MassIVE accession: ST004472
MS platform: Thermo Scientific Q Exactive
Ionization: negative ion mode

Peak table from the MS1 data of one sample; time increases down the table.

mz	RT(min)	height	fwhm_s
209.154	2.68	4.9e4	4
372.816	2.68	4.5e4	4
538.205	2.68	4.1e4	5
179.035	2.69	4.4e5	5
208.934	2.69	3.5e5	6
211.134	2.69	3.5e5	5
387.097	2.69	3.4e5	13
241.039	2.69	3.4e5	5
473.384	2.69	3.4e5	6
225.007	2.69	2.7e5	4
416.022	2.69	2.2e5	5
315.058	2.69	2.1e5	8
95.025	2.69	2.1e5	65
167.020	2.69	2.0e5	3
501.416	2.69	2.0e5	6
281.106	2.69	1.9e5	5
463.095	2.69	1.9e5	6
317.072	2.69	1.8e5	5
110.958	2.69	1.6e5	6
92.021	2.69	1.5e5	4
253.144	2.69	1.1e5	4
505.051	2.69	9.6e4	4
224.165	2.69	9.0e4	3
493.033	2.69	9.0e4	4
523.061	2.69	8.3e4	5
235.181	2.69	7.5e4	20
213.015	2.69	6.4e4	6
641.572	2.69	5.5e4	3
110.975	2.69	4.3e5	10
521.170	2.69	3.4e5	6
454.170	2.69	3.3e5	4
141.017	2.69	3.3e5	86
389.076	2.69	3.2e5	6
300.026	2.69	2.9e5	9
521.082	2.69	2.5e5	5
369.051	2.69	2.2e5	5
539.251	2.69	2.1e5	5
400.306	2.69	2.1e5	7
456.169	2.69	2.0e5	5
93.001	2.69	1.9e5	5
227.022	2.69	1.5e5	7
151.006	2.69	1.5e5	13
471.255	2.69	1.4e5	2
210.931	2.69	1.3e5	6
467.255	2.69	1.1e5	3
498.273	2.69	1.1e5	3
448.328	2.69	1.1e5	5
194.905	2.69	1.1e5	4
436.245	2.69	1.0e5	7
467.243	2.69	9.6e4	4
581.048	2.69	8.6e4	7
284.114	2.69	8.6e4	7
136.991	2.69	7.8e4	22
421.308	2.70	4.5e5	6
404.301	2.70	4.4e5	5
418.600	2.70	3.8e5	10
431.337	2.70	2.0e5	8
431.032	2.70	1.7e5	7
271.228	2.70	1.6e5	5
137.986	2.70	1.5e5	3
457.225	2.70	1.5e5	3
725.601	2.70	1.4e5	5
253.075	2.70	1.2e5	3
465.258	2.70	1.1e5	3
524.144	2.70	1.0e5	3
339.326	2.70	9.4e4	6
237.044	2.70	5.0e4	7
716.613	2.71	2.9e5	6
225.033	2.71	2.4e5	4
597.367	2.71	2.3e5	5
393.526	2.71	1.8e5	7
449.339	2.71	5.7e4	4
77.453	2.71	4.2e4	3
722.598	2.72	3.5e5	6
515.431	2.72	2.7e5	4
239.940	2.72	1.3e5	8
74.989	2.72	5.1e4	5
487.399	2.73	3.4e5	5
393.028	2.73	1.8e5	6
376.251	2.73	1.6e5	4
479.126	2.73	1.6e5	7
92.050	2.73	7.0e4	4
164.035	2.74	3.8e5	4
269.248	2.74	3.1e5	7
372.275	2.74	3.0e5	8
243.053	2.74	3.0e5	5
130.944	2.74	2.6e5	17
415.306	2.74	1.9e5	5
819.582	2.74	1.4e5	3
379.262	2.74	6.2e4	3
661.553	2.74	5.0e4	6
116.928	2.75	4.4e5	7
333.091	2.75	1.7e5	4
669.163	2.75	9.8e4	4
75.145	2.75	6.6e4	7
197.093	2.75	4.8e4	40
100.856	2.75	4.2e4	7
76.970	2.76	3.7e5	21
373.260	2.76	3.5e5	8
100.933	2.76	1.6e5	4
791.550	2.76	1.4e5	5
300.080	2.76	1.2e5	4
96.960	2.76	6.9e4	5
132.082	2.76	6.2e4	5
82.497	2.76	4.6e4	7
283.418	2.77	4.2e5	9
283.114	2.77	3.9e5	7
100.737	2.77	2.0e5	8
83.025	2.77	2.0e5	2
241.217	2.77	1.2e5	7
80.940	2.77	8.6e4	15
77.934	2.77	5.2e4	7
415.203	2.77	5.0e4	6
119.035	2.77	4.8e4	2
112.015	2.77	4.1e4	14
371.281	2.78	3.0e5	6
569.336	2.78	2.3e5	4
357.014	2.78	1.9e5	6
377.274	2.78	1.6e5	6
363.264	2.78	1.4e5	3
365.469	2.78	1.3e5	6
408.259	2.78	1.2e5	4
242.103	2.78	1.1e5	6
203.082	2.78	1.1e5	3
241.175	2.78	6.0e4	7
763.520	2.78	5.9e4	5
94.083	2.78	4.1e4	7
315.058	2.79	3.7e5	7
376.271	2.79	3.4e5	8
265.075	2.79	3.1e5	48
365.024	2.79	1.1e5	5
242.063	2.79	1.1e5	7
315.081	2.79	5.3e4	3
297.243	2.80	4.0e5	6
267.090	2.80	2.7e5	9
375.025	2.80	2.1e5	8
116.934	2.80	2.1e5	7
751.459	2.80	1.5e5	4
250.002	2.80	1.5e5	4
163.076	2.80	1.5e5	4
97.450	2.80	1.2e5	7
373.278	2.80	1.1e5	6
235.181	2.80	9.5e4	6
299.050	2.80	5.1e4	4
407.256	2.81	4.2e5	6
451.170	2.81	3.9e5	6
743.473	2.81	2.9e5	5
771.505	2.81	2.0e5	6
434.275	2.81	1.5e5	3
145.050	2.81	1.3e5	4
472.890	2.81	8.4e4	6
361.479	2.81	8.1e4	6
457.186	2.82	1.5e5	6
133.066	2.82	1.0e5	6
437.303	2.82	9.9e4	5
501.415	2.82	9.8e4	3
388.020	2.82	9.6e4	6
391.544	2.82	9.3e4	8
779.490	2.82	8.9e4	5
114.019	2.82	7.9e4	6
232.979	2.82	7.8e4	3
221.121	2.82	7.6e4	5
256.368	2.82	6.8e4	5
114.936	2.83	3.7e5	10
429.194	2.83	1.8e5	10
385.045	2.83	1.6e5	5
495.120	2.83	1.6e5	5
118.030	2.83	1.5e5	16
443.223	2.83	1.5e5	6
470.242	2.83	1.5e5	7
493.123	2.83	1.4e5	5
159.064	2.83	1.2e5	6
213.051	2.83	9.3e4	6
300.043	2.83	7.9e4	5
361.002	2.83	7.9e4	5
469.220	2.83	7.8e4	6
118.004	2.83	7.6e4	20
473.547	2.83	7.6e4	4
224.056	2.83	7.4e4	6
181.017	2.83	7.0e4	2
105.960	2.83	7.0e4	74
293.176	2.83	6.8e4	6
333.228	2.83	4.3e5	5
450.176	2.83	2.6e5	7
403.270	2.83	1.9e5	5
132.868	2.83	1.3e5	5
215.015	2.83	1.3e5	10
165.055	2.83	1.2e5	6
433.011	2.83	9.3e4	7
186.077	2.83	7.8e4	7
122.976	2.83	7.3e4	7
461.348	2.84	2.2e5	5
511.220	2.84	1.8e5	10
744.476	2.84	1.2e5	6
476.192	2.84	1.2e5	7
136.015	2.84	1.1e5	7
436.291	2.84	1.1e5	5
499.374	2.84	1.0e5	3
224.165	2.84	1.0e5	4
250.981	2.84	9.9e4	7
